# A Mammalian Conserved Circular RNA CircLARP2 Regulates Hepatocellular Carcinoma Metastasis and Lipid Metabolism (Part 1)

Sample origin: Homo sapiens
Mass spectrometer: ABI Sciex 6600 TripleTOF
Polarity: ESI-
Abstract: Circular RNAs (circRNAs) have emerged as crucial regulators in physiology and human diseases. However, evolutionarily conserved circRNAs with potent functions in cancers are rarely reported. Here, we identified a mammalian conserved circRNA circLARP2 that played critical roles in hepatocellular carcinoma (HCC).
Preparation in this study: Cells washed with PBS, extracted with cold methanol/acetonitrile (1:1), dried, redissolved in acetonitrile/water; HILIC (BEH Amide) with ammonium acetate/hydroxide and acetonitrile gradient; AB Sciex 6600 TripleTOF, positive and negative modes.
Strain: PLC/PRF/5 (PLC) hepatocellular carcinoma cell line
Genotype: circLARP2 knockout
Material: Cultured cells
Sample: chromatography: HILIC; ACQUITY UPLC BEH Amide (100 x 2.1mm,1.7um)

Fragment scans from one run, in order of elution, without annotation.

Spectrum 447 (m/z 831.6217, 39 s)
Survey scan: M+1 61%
++++ (above 60% of base peak): 687.548 | +++ (25-60%): 831.609 | ++ (5-25%): 129.054; 688.536 | + (below 5%): 61.988; 757.581; 761.566; 762.531

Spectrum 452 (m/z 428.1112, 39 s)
++++ (above 60% of base peak): 61.988 | +++ (25-60%): 283.262 | + (below 5%): 149.057; 169.099; 287.140

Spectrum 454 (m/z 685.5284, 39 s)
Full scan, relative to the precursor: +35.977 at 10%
++++ (above 60% of base peak): 685.537 | ++ (5-25%): 659.510 | + (below 5%): 61.986; 78.953; 129.054; 168.040; 253.218; 267.228; 281.237; 385.052; 391.234; 635.427; 657.408; 659.351; 660.394; 660.513; 660.535; 683.365

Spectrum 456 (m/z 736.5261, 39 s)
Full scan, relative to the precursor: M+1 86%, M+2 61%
++++ (above 60% of base peak): 687.544 | ++ (5-25%): 61.989; 659.510; 688.542; 736.519 | + (below 5%): 662.476; 685.533; 686.523

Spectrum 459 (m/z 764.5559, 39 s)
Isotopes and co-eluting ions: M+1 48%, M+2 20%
++++ (above 60% of base peak): 61.989; 687.544; 764.550 | ++ (5-25%): 688.539; 690.498 | + (below 5%): 303.219; 690.561

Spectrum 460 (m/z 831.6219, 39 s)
++++ (above 60% of base peak): 687.544; 764.554; 831.625 | +++ (25-60%): 129.056 | ++ (5-25%): 61.990; 688.561; 690.528; 765.568 | + (below 5%): 303.231; 616.465; 616.485; 685.375; 686.546; 690.513; 690.561; 690.590; 757.557; 762.535

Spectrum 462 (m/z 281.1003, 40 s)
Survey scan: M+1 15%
++++ (above 60% of base peak): 129.059 | ++ (5-25%): 61.992; 79.954; 79.959; 96.958; 98.955; 116.080; 149.023; 151.044; 241.072; 271.172

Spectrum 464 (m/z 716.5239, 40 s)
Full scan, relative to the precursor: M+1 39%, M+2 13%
++++ (above 60% of base peak): 716.515 | +++ (25-60%): 253.214; 281.246; 353.045 | ++ (5-25%): 195.046; 255.235 | + (below 5%): 79.959; 79.965; 93.035; 227.199; 254.226; 273.096; 289.081; 354.049; 354.068; 452.260; 452.281; 480.302

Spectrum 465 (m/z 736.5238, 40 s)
++++ (above 60% of base peak): 61.988; 716.507; 736.527 | +++ (25-60%): 253.218; 659.524 | ++ (5-25%): 255.230; 281.251; 303.236; 353.045; 480.302; 662.465; 686.531; 687.533; 717.534 | + (below 5%): 129.056; 227.201; 480.323; 662.551

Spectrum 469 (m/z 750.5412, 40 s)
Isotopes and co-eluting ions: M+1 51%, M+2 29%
++++ (above 60% of base peak): 61.989; 746.502; 750.542 | +++ (25-60%): 327.231; 673.512; 744.561; 746.560 | ++ (5-25%): 281.246; 282.249; 283.241; 303.224; 436.276; 676.480; 676.524; 745.554; 746.590; 747.477; 747.520

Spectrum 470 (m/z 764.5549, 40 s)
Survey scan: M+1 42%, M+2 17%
++++ (above 60% of base peak): 61.989; 764.554 | +++ (25-60%): 687.547 | ++ (5-25%): 303.228; 690.513 | + (below 5%): 227.201; 616.472; 673.541; 688.554; 690.561; 746.494; 746.533; 750.546

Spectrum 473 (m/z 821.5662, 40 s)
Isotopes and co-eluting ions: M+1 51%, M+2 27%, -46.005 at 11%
++++ (above 60% of base peak): 61.989; 744.549 | ++ (5-25%): 716.511; 745.562; 818.584 | + (below 5%): 146.968; 281.246; 716.545; 742.216; 745.523; 747.573; 764.550; 771.591; 790.554; 818.544; 818.640

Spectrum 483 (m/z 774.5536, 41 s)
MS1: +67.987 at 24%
++++ (above 60% of base peak): 770.565 | +++ (25-60%): 281.253; 700.522 | ++ (5-25%): 61.985; 253.223; 254.223; 282.237; 283.231; 327.226; 329.258; 355.275; 462.287; 674.512; 700.477; 701.526; 701.560; 748.519; 771.587

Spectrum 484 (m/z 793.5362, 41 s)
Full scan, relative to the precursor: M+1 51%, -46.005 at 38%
++++ (above 60% of base peak): 61.990 | +++ (25-60%): 793.548 | ++ (5-25%): 700.526; 716.534; 743.533; 744.538; 744.568; 774.548 | + (below 5%): 281.246; 327.226; 329.248; 700.541; 716.503; 717.516; 719.504; 743.576; 744.518; 770.568

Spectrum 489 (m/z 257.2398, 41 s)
++++ (above 60% of base peak): 257.243 | +++ (25-60%): 59.014; 177.075; 177.086 | ++ (5-25%): 68.993; 79.952; 81.035; 83.051; 89.022; 96.962; 131.041; 146.062; 147.055; 176.068; 177.099; 179.015

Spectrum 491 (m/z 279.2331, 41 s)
++++ (above 60% of base peak): 61.988; 80.965; 96.957; 269.241 | +++ (25-60%): 68.993; 100.933; 152.979; 235.082

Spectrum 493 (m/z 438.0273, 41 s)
++++ (above 60% of base peak): 353.056 | +++ (25-60%): 255.233 | ++ (5-25%): 61.985; 337.310; 354.057; 375.027 | + (below 5%): 79.956; 80.965; 93.032; 157.118; 241.216; 273.082; 337.189; 353.207; 376.037

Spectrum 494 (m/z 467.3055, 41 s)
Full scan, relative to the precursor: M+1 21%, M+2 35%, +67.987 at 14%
++++ (above 60% of base peak): 467.306 | ++ (5-25%): 96.962; 353.046 | + (below 5%): 61.986; 129.054; 255.233; 375.019; 391.242; 438.269

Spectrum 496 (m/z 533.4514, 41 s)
++++ (above 60% of base peak): 255.233 | +++ (25-60%): 371.059 | ++ (5-25%): 129.056; 283.267; 295.790; 354.042; 371.083; 372.061; 372.080; 467.297; 472.332

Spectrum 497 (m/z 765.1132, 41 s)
++++ (above 60% of base peak): 61.990; 371.056 | +++ (25-60%): 765.106 | ++ (5-25%): 255.230; 303.231; 372.059; 533.466; 687.540; 688.550; 691.499 | + (below 5%): 45.995; 227.206; 283.265; 303.214; 304.235; 353.032; 472.341; 479.292

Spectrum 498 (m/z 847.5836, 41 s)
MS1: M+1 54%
++++ (above 60% of base peak): 61.986; 371.065; 765.533; 847.577 | +++ (25-60%): 688.528; 773.594 | ++ (5-25%): 255.224; 281.241; 283.262; 304.228; 533.459; 687.533; 687.555; 764.558; 765.079; 765.125; 770.568; 797.685

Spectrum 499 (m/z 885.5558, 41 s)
++++ (above 60% of base peak): 765.557; 847.565 | +++ (25-60%): 371.051; 765.514; 795.667; 847.479; 847.532 | ++ (5-25%): 129.053; 146.967; 180.026; 182.025; 687.536; 688.557; 699.474; 765.121; 770.553; 773.563; 773.587

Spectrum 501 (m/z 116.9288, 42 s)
++++ (above 60% of base peak): 99.926 | ++ (5-25%): 116.929

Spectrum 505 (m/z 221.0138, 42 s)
++++ (above 60% of base peak): 79.956; 148.990 | +++ (25-60%): 130.978 | ++ (5-25%): 76.969; 80.970; 94.981; 96.958; 221.011 | + (below 5%): 59.016; 95.953; 116.071; 147.043; 148.050; 149.062; 164.025; 206.126

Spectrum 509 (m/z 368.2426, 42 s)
++++ (above 60% of base peak): 283.264 | ++ (5-25%): 61.990 | + (below 5%): 255.233

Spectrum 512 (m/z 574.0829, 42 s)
++++ (above 60% of base peak): 371.059 | ++ (5-25%): 372.064 | + (below 5%): 156.999; 157.009

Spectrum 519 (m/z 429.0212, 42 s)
++++ (above 60% of base peak): 371.054 | ++ (5-25%): 93.033; 372.064; 375.035 | + (below 5%): 61.989; 80.962; 93.041; 100.930; 157.007; 255.226; 271.077; 272.089; 287.125; 313.266; 347.188; 383.053; 393.201

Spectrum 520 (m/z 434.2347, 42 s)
++++ (above 60% of base peak): 434.239 | +++ (25-60%): 371.054; 374.238; 374.254; 375.029 | ++ (5-25%): 59.011; 61.989; 79.954; 129.045; 129.057; 146.963; 157.127; 192.047; 245.070; 255.237; 283.253; 371.081; 429.293

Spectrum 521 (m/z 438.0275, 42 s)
++++ (above 60% of base peak): 353.048 | ++ (5-25%): 354.057; 375.029; 434.236 | + (below 5%): 255.235

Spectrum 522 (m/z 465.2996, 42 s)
++++ (above 60% of base peak): 353.056; 465.304 | ++ (5-25%): 61.986; 96.959; 187.023; 255.107; 263.027; 284.256; 374.243; 375.038; 380.237; 381.232; 434.215; 434.236; 438.266

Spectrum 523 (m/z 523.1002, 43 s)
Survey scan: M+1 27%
++++ (above 60% of base peak): 371.054 | ++ (5-25%): 61.991; 146.967; 353.043; 353.064; 375.010; 393.045; 465.273; 465.301 | + (below 5%): 96.965; 156.993; 369.880; 369.910; 372.058; 434.218

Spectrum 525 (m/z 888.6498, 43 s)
++++ (above 60% of base peak): 561.478 | +++ (25-60%): 129.054; 283.257; 283.276; 716.518 | ++ (5-25%): 130.057; 146.963; 255.230; 371.054; 465.285; 561.508; 562.481; 717.515; 744.514; 744.541

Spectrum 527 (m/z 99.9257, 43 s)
++++ (above 60% of base peak): 41.997; 99.928

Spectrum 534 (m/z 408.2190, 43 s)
++++ (above 60% of base peak): 388.249 | + (below 5%): 79.956; 106.980; 129.053; 130.059; 180.043; 256.028; 389.246; 390.992; 391.020

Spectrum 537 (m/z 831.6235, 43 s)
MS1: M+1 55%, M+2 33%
++++ (above 60% of base peak): 255.235 | +++ (25-60%): 687.547; 831.629 | ++ (5-25%): 61.988; 129.053; 283.257; 410.233; 436.282; 659.499; 659.524; 757.542; 757.569

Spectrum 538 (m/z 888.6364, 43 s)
++++ (above 60% of base peak): 129.056; 888.643 | ++ (5-25%): 687.547; 716.518; 744.542; 744.572; 831.580; 831.621 | + (below 5%): 157.122; 187.012; 227.201; 283.274; 659.503; 687.511; 687.529; 757.573; 758.578; 831.463

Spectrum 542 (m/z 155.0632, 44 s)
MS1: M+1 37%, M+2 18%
++++ (above 60% of base peak): 59.013 | +++ (25-60%): 96.961 | ++ (5-25%): 73.033; 76.970; 128.054 | + (below 5%): 41.000; 68.994; 94.980; 95.952; 98.950

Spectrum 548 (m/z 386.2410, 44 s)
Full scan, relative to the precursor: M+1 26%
++++ (above 60% of base peak): 311.166; 386.236 | +++ (25-60%): 354.055 | ++ (5-25%): 59.017; 61.988; 79.956; 96.962; 155.986; 183.004; 183.021; 227.204; 261.023; 308.263; 311.290; 353.040; 355.063

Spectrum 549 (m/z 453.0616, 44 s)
++++ (above 60% of base peak): 353.046; 371.043; 386.231 | +++ (25-60%): 157.000; 352.032; 354.057; 375.016; 375.030; 386.222 | ++ (5-25%): 96.961; 129.048; 129.057; 311.163; 351.034; 352.040; 369.993; 391.006

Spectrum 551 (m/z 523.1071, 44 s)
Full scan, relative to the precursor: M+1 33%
++++ (above 60% of base peak): 157.122; 371.056 | ++ (5-25%): 353.043; 372.050; 372.069; 375.024 | + (below 5%): 61.991; 185.149; 369.893; 393.023; 393.048; 438.095

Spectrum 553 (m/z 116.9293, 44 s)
++++ (above 60% of base peak): 99.926 | ++ (5-25%): 116.931 | + (below 5%): 83.932

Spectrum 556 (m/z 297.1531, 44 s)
++++ (above 60% of base peak): 183.004; 297.154 | +++ (25-60%): 61.990; 129.056; 132.047; 183.017 | ++ (5-25%): 59.011; 116.931; 158.058; 199.038; 279.230

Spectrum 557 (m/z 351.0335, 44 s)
++++ (above 60% of base peak): 351.034 | +++ (25-60%): 255.230 | ++ (5-25%): 96.964; 287.051 | + (below 5%): 61.989; 79.957; 129.054; 157.122; 171.100; 171.133; 221.147; 266.142; 269.248; 270.072; 271.218; 286.071; 297.144; 297.244

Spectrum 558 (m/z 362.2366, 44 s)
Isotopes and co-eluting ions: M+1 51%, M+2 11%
++++ (above 60% of base peak): 362.239 | +++ (25-60%): 351.028 | ++ (5-25%): 59.014; 255.232; 277.023; 287.066 | + (below 5%): 61.989; 80.959; 94.981; 157.129; 271.225; 351.178; 351.210

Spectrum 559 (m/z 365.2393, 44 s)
++++ (above 60% of base peak): 283.255 | +++ (25-60%): 169.098; 362.234 | ++ (5-25%): 59.014; 61.988; 61.992; 79.956; 82.027; 94.984; 96.958; 112.039; 114.038; 115.041; 117.031; 132.016; 149.062; 255.107; 285.235

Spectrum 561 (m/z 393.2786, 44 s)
++++ (above 60% of base peak): 375.024 | ++ (5-25%): 59.012; 96.957; 129.057; 192.049; 241.072; 271.082; 283.262; 375.233; 376.034 | + (below 5%): 61.990; 116.931; 213.054; 213.181; 255.239; 272.082; 309.164; 313.261

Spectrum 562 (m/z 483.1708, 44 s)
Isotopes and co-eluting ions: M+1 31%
++++ (above 60% of base peak): 483.167 | + (below 5%): 79.957; 80.963; 96.958; 129.049; 204.975; 255.228; 309.169; 375.007; 375.029; 375.231; 375.244; 393.243; 403.205

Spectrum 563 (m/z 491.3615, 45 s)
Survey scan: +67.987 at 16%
++++ (above 60% of base peak): 483.176 | +++ (25-60%): 59.012; 283.264; 447.310 | ++ (5-25%): 285.112; 371.053; 375.029; 483.225; 483.268; 483.293; 483.312; 484.158

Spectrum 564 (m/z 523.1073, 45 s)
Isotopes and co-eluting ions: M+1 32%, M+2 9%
++++ (above 60% of base peak): 371.056 | ++ (5-25%): 61.989; 146.967; 353.050; 355.055; 372.066; 375.027; 393.028; 483.157 | + (below 5%): 93.030; 129.053; 145.050; 283.255; 438.027; 447.316

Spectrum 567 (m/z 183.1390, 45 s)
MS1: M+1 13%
++++ (above 60% of base peak): 109.014; 111.042; 123.005; 137.011; 183.141 | +++ (25-60%): 42.000; 43.017; 45.994; 65.996; 68.994; 79.955; 81.028; 96.958; 152.993; 153.003

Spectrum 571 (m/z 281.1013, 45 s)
++++ (above 60% of base peak): 129.056 | ++ (5-25%): 61.990; 68.997; 79.957; 93.035; 96.958; 205.160 | + (below 5%): 80.967; 85.031; 96.994; 97.954; 151.031; 151.045; 169.049; 196.003; 241.085; 277.168; 277.179

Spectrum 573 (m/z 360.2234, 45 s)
++++ (above 60% of base peak): 353.050 | ++ (5-25%): 93.035; 195.048; 273.089 | + (below 5%): 59.015; 79.956; 155.982; 180.032; 271.070; 271.082; 272.084; 289.076; 338.017; 353.190; 354.041; 354.057

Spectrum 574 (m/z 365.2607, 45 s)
++++ (above 60% of base peak): 283.262 | +++ (25-60%): 169.098 | ++ (5-25%): 59.012; 61.988; 96.957; 117.036; 132.010; 137.068; 149.038; 149.057; 154.075; 157.127; 255.111; 271.075; 353.040; 353.077; 360.218 | + (below 5%): 79.954

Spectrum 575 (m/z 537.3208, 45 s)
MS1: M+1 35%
++++ (above 60% of base peak): 283.267; 365.235; 449.345 | +++ (25-60%): 365.348; 375.035; 437.269; 449.312; 480.243; 493.332; 537.328 | ++ (5-25%): 137.073; 146.965; 157.118; 169.097; 205.158; 255.109; 283.241; 285.231

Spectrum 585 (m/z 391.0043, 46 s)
++++ (above 60% of base peak): 375.027; 391.009 | +++ (25-60%): 59.013; 375.245 | ++ (5-25%): 61.017; 61.988; 61.993; 96.958; 129.061; 146.965; 192.047; 195.134; 255.230; 271.068; 375.049; 376.010

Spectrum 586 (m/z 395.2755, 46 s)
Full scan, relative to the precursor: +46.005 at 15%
++++ (above 60% of base peak): 61.985; 96.961; 311.176; 391.265 | +++ (25-60%): 59.011; 129.054; 189.029; 192.045; 377.011; 377.035; 378.037; 390.987; 391.242

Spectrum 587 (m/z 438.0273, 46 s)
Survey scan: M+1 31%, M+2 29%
++++ (above 60% of base peak): 353.051 | ++ (5-25%): 354.044; 375.027 | + (below 5%): 351.943; 395.386

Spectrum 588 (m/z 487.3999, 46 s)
++++ (above 60% of base peak): 157.124 | +++ (25-60%): 129.057; 353.046 | + (below 5%): 61.990; 354.039; 375.032

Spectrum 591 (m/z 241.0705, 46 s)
++++ (above 60% of base peak): 42.000; 68.996; 129.057; 157.127; 225.025 | +++ (25-60%): 45.994; 61.984; 74.990; 79.955; 96.961; 120.957; 159.117; 198.056

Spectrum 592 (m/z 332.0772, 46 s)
++++ (above 60% of base peak): 61.986; 79.959; 129.054; 180.023; 180.040 | +++ (25-60%): 225.017

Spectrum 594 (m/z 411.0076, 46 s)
++++ (above 60% of base peak): 353.046; 375.027 | +++ (25-60%): 263.036; 356.064 | ++ (5-25%): 61.991; 80.971; 155.063; 262.021; 326.190; 353.009; 356.046; 376.021; 376.054

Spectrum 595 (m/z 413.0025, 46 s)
++++ (above 60% of base peak): 353.046; 355.060; 375.032 | +++ (25-60%): 61.989; 96.958; 356.062; 377.032 | ++ (5-25%): 255.224; 262.034; 309.038; 376.026; 377.051

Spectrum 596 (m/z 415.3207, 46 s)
++++ (above 60% of base peak): 59.015; 129.056; 355.058 | +++ (25-60%): 61.988; 156.999; 192.043; 263.016; 283.267; 352.027; 355.042; 356.078; 377.199; 413.201 | ++ (5-25%): 45.991; 79.954; 93.028; 116.926; 157.131

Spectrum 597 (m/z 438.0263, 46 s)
++++ (above 60% of base peak): 353.046 | ++ (5-25%): 354.052; 375.027; 415.329

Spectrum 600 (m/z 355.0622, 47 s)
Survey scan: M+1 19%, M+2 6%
++++ (above 60% of base peak): 355.063 | +++ (25-60%): 262.032 | ++ (5-25%): 93.036; 261.021 | + (below 5%): 79.958; 81.953; 94.039; 195.046; 197.067; 271.078; 273.094; 291.106

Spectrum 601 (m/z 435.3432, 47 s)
++++ (above 60% of base peak): 129.056; 255.228; 355.058 | +++ (25-60%): 157.124; 262.032; 435.347 | ++ (5-25%): 79.958; 110.983; 130.057; 151.013; 158.124; 261.019; 283.260; 307.265; 351.026; 375.033; 375.242; 376.040

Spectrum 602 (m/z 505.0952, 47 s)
++++ (above 60% of base peak): 353.043; 375.027 | ++ (5-25%): 129.056; 157.126; 255.224; 371.073; 376.024; 435.288 | + (below 5%): 61.987; 79.956; 283.255; 309.174; 351.040; 351.933; 354.037; 354.055; 355.061; 376.043

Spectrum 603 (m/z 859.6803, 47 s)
++++ (above 60% of base peak): 687.555 | +++ (25-60%): 129.061 | ++ (5-25%): 129.051; 353.046; 375.027; 688.569; 716.519; 859.680 | + (below 5%): 61.987; 98.955; 99.999; 129.021; 157.111; 353.022; 376.035; 685.387; 688.481; 715.553

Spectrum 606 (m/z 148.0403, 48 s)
++++ (above 60% of base peak): 61.992; 92.055; 102.033 | +++ (25-60%): 93.035; 118.028; 118.037; 148.039

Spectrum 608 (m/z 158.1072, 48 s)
++++ (above 60% of base peak): 130.068 | +++ (25-60%): 128.046; 129.058 | ++ (5-25%): 129.069 | + (below 5%): 41.998; 61.987; 99.931; 115.043; 116.047; 146.064; 156.041

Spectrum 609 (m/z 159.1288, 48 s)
++++ (above 60% of base peak): 116.930; 130.067 | +++ (25-60%): 99.923; 123.903 | ++ (5-25%): 84.932; 90.005; 95.046; 99.914; 128.047; 129.050; 131.062; 131.075

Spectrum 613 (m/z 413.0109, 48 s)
++++ (above 60% of base peak): 353.054; 355.058; 375.030 | +++ (25-60%): 129.053 | ++ (5-25%): 59.017; 96.961; 157.126; 161.099; 255.228; 262.014; 309.157; 309.181; 309.278; 311.216; 335.313; 356.054; 367.283; 377.035

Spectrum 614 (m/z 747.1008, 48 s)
++++ (above 60% of base peak): 353.043 | +++ (25-60%): 327.232 | ++ (5-25%): 146.962; 255.237; 256.240; 257.248; 281.249; 282.251; 283.229; 283.255; 284.242; 328.234; 355.071; 371.054; 375.022; 413.305; 436.280; 673.531

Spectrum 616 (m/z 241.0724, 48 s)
++++ (above 60% of base peak): 129.062; 157.124; 157.136; 198.068 | +++ (25-60%): 41.999; 68.993; 76.970; 120.951; 155.998; 225.036
